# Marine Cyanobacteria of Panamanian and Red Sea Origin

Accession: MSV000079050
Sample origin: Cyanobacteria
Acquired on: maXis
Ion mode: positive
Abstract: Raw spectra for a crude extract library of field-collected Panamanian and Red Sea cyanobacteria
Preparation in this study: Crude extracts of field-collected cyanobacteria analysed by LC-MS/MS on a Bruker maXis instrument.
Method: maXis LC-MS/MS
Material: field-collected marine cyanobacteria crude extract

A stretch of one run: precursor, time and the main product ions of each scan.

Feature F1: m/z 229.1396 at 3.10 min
101.070:77 121.100:54 125.060:76 145.967:82 177.036:107 229.141:999

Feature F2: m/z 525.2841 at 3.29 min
198.889:53 271.110:59 355.150:36 385.120:53 522.293:37 523.276:38 525.288:999

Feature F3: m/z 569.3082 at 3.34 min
99.045:93 129.099:66 251.002:83 316.940:83 323.133:84 438.912:83 567.282:53 569.311:999

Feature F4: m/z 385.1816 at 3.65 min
123.044:42 157.141:45 158.070:57 178.120:122 181.086:61 183.152:83 184.148:50 205.096:51 205.130:999 206.133:170

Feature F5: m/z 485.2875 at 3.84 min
137.054:329 187.104:408 195.110:322 207.138:401 215.165:401 219.113:256 227.184:263 242.120:434 251.132:401 302.053:388 412.288:756 413.270:519 414.266:250 430.296:408 448.293:670 466.315:999 467.320:723 470.281:519 471.281:427 483.135:283 483.247:263

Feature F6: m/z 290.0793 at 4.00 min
168.045:199 184.037:60 185.041:60 205.086:58 216.085:63 217.084:62 227.119:88 229.066:86 234.090:141 238.095:81 244.072:145 245.039:62 245.072:136 259.060:88 259.222:85 262.088:129 263.088:92 271.091:55 272.067:227 277.071:64 279.129:81 290.081:999

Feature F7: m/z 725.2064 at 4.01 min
137.058:72 159.041:179 160.039:67 222.015:160 223.019:58 237.039:427 238.045:89 371.157:45 374.098:999 375.104:224 376.102:47 488.302:41 504.259:40

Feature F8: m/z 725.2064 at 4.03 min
137.059:92 159.042:272 160.048:75 222.016:245 236.145:52 237.039:625 238.046:110 239.049:91 335.184:46 353.118:58 372.297:44 374.099:999 375.102:448 377.116:84 379.215:66 385.350:57 392.115:51 431.292:43 504.256:65 617.729:55

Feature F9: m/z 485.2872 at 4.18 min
158.081:164 159.114:100 161.135:97 199.147:100 213.162:107 227.144:243 227.179:116 243.172:101 319.244:247 337.253:449 338.257:196 412.285:980 413.284:281 430.296:643 431.295:203 448.306:443 449.313:117 466.317:739 467.318:208 470.290:233 476.286:170 485.290:999

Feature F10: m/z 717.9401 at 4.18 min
198.113:86 319.243:108 337.253:232 355.256:71 412.285:865 413.290:375 414.285:88 430.297:440 448.306:372 449.313:93 466.318:418 467.320:218 485.290:105 485.793:85 488.297:218 489.301:129 504.264:999 505.266:437 506.271:106 522.276:142 523.269:131 717.943:470

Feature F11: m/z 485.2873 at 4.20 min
158.085:185 167.036:181 209.129:224 227.139:330 295.201:267 319.242:451 337.252:533 338.257:237 412.285:901 413.279:529 414.295:206 430.292:999 431.296:191 441.340:216 448.305:514 449.307:266 466.315:943 467.321:580 470.286:384 476.285:361 483.310:191 485.292:716

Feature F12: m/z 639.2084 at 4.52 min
137.059:439 354.101:65 367.106:69 369.121:140 400.114:110 401.129:74 411.112:85 412.105:73 417.121:82 427.103:82 428.114:574 429.118:205 429.168:69 456.110:303 457.116:148 471.134:999 472.135:425 503.154:132 505.142:82 609.169:77 623.179:73 624.189:74
